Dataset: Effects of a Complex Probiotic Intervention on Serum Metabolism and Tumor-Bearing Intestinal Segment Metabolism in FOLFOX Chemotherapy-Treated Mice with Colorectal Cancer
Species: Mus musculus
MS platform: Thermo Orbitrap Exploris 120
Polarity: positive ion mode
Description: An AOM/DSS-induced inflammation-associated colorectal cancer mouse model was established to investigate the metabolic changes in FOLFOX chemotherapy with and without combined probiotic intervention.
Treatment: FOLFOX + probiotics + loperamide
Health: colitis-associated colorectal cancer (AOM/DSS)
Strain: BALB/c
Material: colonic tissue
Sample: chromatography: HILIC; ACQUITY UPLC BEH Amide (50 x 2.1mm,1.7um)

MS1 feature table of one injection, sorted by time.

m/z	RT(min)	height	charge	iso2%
743.606	1.70	6.2e5	1	-
292.144	1.70	3.9e5	-	-
826.505	1.70	3.8e5	1	-
438.321	1.70	3.7e5	-	-
677.561	1.70	2.9e5	-	-
916.618	1.70	2.5e5	-	-
98.975	1.70	2.5e5	-	-
414.321	1.70	2.5e5	-	-
598.387	1.70	2.4e5	-	-
78.398	1.71	2.0e6	-	-
753.590	1.71	2.0e6	1	30
769.561	1.71	1.8e6	1	21
704.512	1.71	1.6e6	-	-
81.066	1.71	1.5e6	-	-
329.149	1.71	9.1e5	-	-
81.402	1.71	8.8e5	-	-
81.178	1.71	6.2e5	-	-
291.079	1.71	5.3e5	-	-
200.996	1.71	4.2e5	-	-
1079.861	1.71	3.8e5	2	-
434.339	1.71	3.6e5	-	-
728.069	1.71	3.0e5	-	-
206.077	1.71	2.5e5	-	-
152.056	1.72	8.6e5	-	-
142.035	1.72	8.3e5	-	-
302.214	1.72	8.2e5	-	-
167.048	1.72	8.1e5	-	-
199.999	1.72	5.4e5	-	-
739.572	1.72	4.1e5	1	-
716.575	1.72	4.0e5	-	-
810.531	1.72	3.6e5	-	-
801.542	1.72	2.5e5	-	-
79.733	1.72	2.3e5	-	-
714.560	1.73	1.8e6	2	-
722.546	1.73	1.2e6	2	-
80.618	1.73	8.8e5	-	-
520.376	1.73	7.3e5	1	-
726.057	1.73	6.6e5	-	-
82.393	1.73	6.1e5	-	-
383.789	1.73	5.3e5	-	-
713.554	1.73	4.9e5	2	-
781.549	1.73	4.2e5	-	-
1076.839	1.73	4.1e5	1	58
368.279	1.73	3.8e5	-	-
80.729	1.73	3.7e5	-	-
788.540	1.73	3.0e5	-	-
244.144	1.73	2.7e5	-	-
77.951	1.74	2.8e6	-	-
723.542	1.74	2.3e6	1	-
739.514	1.74	1.6e6	1	-
1065.847	1.74	1.5e6	2	-
410.290	1.74	1.2e6	1	-
78.063	1.74	1.1e6	-	-
704.681	1.74	7.6e5	-	-
761.633	1.74	6.6e5	1	-
1084.823	1.74	5.1e5	2	-
716.061	1.74	5.0e5	-	-
391.777	1.74	5.0e5	-	-
175.896	1.74	4.7e5	-	-
1073.832	1.74	4.1e5	2	-
78.510	1.74	3.9e5	-	-
1064.835	1.74	3.5e5	-	-
82.504	1.74	2.9e5	-	-
371.264	1.74	2.8e5	-	-
176.018	1.74	2.8e5	-	-
176.146	1.74	2.6e5	-	-
988.652	1.74	2.6e5	-	-
721.541	1.74	2.2e5	-	-
508.376	1.75	1.6e6	1	-
87.044	1.75	9.0e5	-	-
76.618	1.75	6.5e5	-	-
711.544	1.75	4.2e5	1	-
727.514	1.75	4.2e5	-	-
408.323	1.75	2.9e5	-	-
76.730	1.75	2.9e5	-	-
1004.627	1.75	2.8e5	-	-
564.394	1.75	2.7e5	-	-
109.059	1.75	2.2e5	-	-
566.321	1.76	2.8e6	1	-
582.295	1.76	2.8e6	1	-
201.087	1.76	2.5e6	1	-
570.354	1.76	2.4e6	1	-
494.360	1.76	1.8e6	1	-
264.108	1.76	1.1e6	-	-
199.001	1.76	1.0e6	-	-
148.042	1.76	9.5e5	-	-
590.319	1.76	7.1e5	-	-
158.012	1.76	7.0e5	-	-
606.293	1.76	6.9e5	1	-
166.051	1.76	6.3e5	-	-
300.199	1.76	6.1e5	-	-
154.168	1.76	4.6e5	-	-
147.091	1.76	4.5e5	-	-
602.392	1.76	4.1e5	-	-
192.047	1.76	3.9e5	-	-
182.032	1.76	3.1e5	-	-
75.061	1.76	3.1e5	-	-
183.076	1.76	2.7e5	-	-
687.542	1.76	2.6e5	-	-
222.055	1.76	2.6e5	-	-
872.571	1.76	2.3e5	-	-
608.464	1.78	2.7e6	1	7
344.279	1.78	2.7e6	1	-
492.345	1.78	1.5e6	1	-
924.559	1.78	6.0e5	-	-
104.992	1.78	5.3e5	-	-
518.300	1.78	4.8e5	-	-
190.032	1.78	3.4e5	-	-
100.039	1.78	2.6e5	-	-
561.314	1.78	2.6e5	-	-
302.063	1.78	2.4e5	-	-
1087.666	1.78	2.3e5	-	-
309.090	1.79	2.1e6	1	-
504.284	1.79	6.3e5	-	-
548.275	1.79	5.6e5	-	-
342.263	1.79	4.8e5	-	-
673.528	1.79	4.8e5	-	-
926.572	1.79	3.8e5	-	-
418.316	1.79	3.5e5	-	-
337.237	1.79	3.4e5	-	-
295.074	1.79	3.0e5	-	-
530.324	1.80	2.4e6	1	-
606.449	1.80	2.1e6	1	-
488.312	1.80	1.6e6	1	-
490.329	1.80	1.6e6	1	-
266.053	1.80	1.4e6	-	-
504.344	1.80	1.3e6	1	-
328.248	1.80	1.0e6	-	-
528.308	1.80	9.6e5	1	-
749.445	1.80	9.1e5	-	-
928.587	1.80	6.1e5	1	-
907.529	1.80	5.2e5	1	-
594.450	1.80	5.1e5	-	-
564.248	1.80	3.9e5	1	-
930.602	1.80	3.1e5	-	-
132.076	1.80	2.7e5	-	-
139.988	1.80	2.3e5	-	-
486.295	1.81	3.0e6	1	-
627.534	1.81	2.4e6	1	8
909.545	1.81	1.9e6	1	19
502.269	1.81	1.9e6	1	-
887.563	1.81	1.7e6	1	-
925.517	1.81	1.3e6	1	20
250.079	1.81	1.3e6	-	-
747.429	1.81	1.2e6	1	-
604.433	1.81	1.2e6	1	-
632.401	1.81	1.1e6	1	-
339.141	1.81	8.6e5	-	-
677.459	1.81	6.9e5	-	-
691.404	1.81	6.8e5	1	-
625.519	1.81	6.2e5	-	-
364.136	1.81	5.7e5	-	-
927.620	1.81	5.6e5	-	-
100.511	1.81	5.4e5	-	-
831.692	1.81	5.2e5	1	-
276.116	1.81	4.9e5	-	-
885.546	1.81	4.9e5	-	-
932.620	1.81	4.7e5	-	-
923.502	1.81	4.6e5	-	-
929.642	1.81	4.5e5	-	-
206.084	1.81	4.4e5	-	-
829.678	1.81	4.4e5	1	-
113.047	1.81	4.4e5	-	-
979.604	1.81	4.1e5	-	-
592.434	1.81	4.1e5	-	-
341.156	1.81	4.0e5	-	-
301.285	1.81	3.6e5	-	-
275.048	1.81	3.6e5	-	-
983.646	1.81	3.6e5	-	-
345.122	1.81	3.2e5	-	-
100.622	1.81	2.8e5	-	-
600.402	1.82	2.8e6	1	-
249.126	1.82	2.2e6	-	-
542.322	1.82	1.5e6	1	-
516.299	1.82	1.2e6	1	-
900.556	1.82	1.2e6	1	-
478.329	1.82	9.4e5	-	-
498.289	1.82	6.5e5	-	-
959.644	1.82	5.2e5	-	-
566.417	1.82	4.7e5	-	-
540.248	1.82	4.3e5	-	-
665.388	1.82	4.0e5	-	-
602.417	1.82	3.9e5	-	-
111.091	1.82	2.8e5	-	-
559.298	1.82	2.8e5	-	-
89.034	1.82	2.7e5	-	-
285.098	1.82	2.6e5	-	-
723.430	1.83	1.2e6	-	-
594.484	1.83	1.2e6	1	-
538.280	1.83	9.0e5	1	-
901.608	1.83	8.2e5	-	-
598.386	1.83	5.9e5	-	-
933.626	1.83	5.0e5	-	-
113.071	1.83	3.0e5	-	-
359.192	1.83	2.4e5	-	-
288.155	1.83	2.3e5	-	-
576.402	1.84	2.7e6	1	-
362.113	1.84	2.4e6	1	-
834.526	1.84	1.9e6	1	-
574.385	1.84	1.7e6	1	-
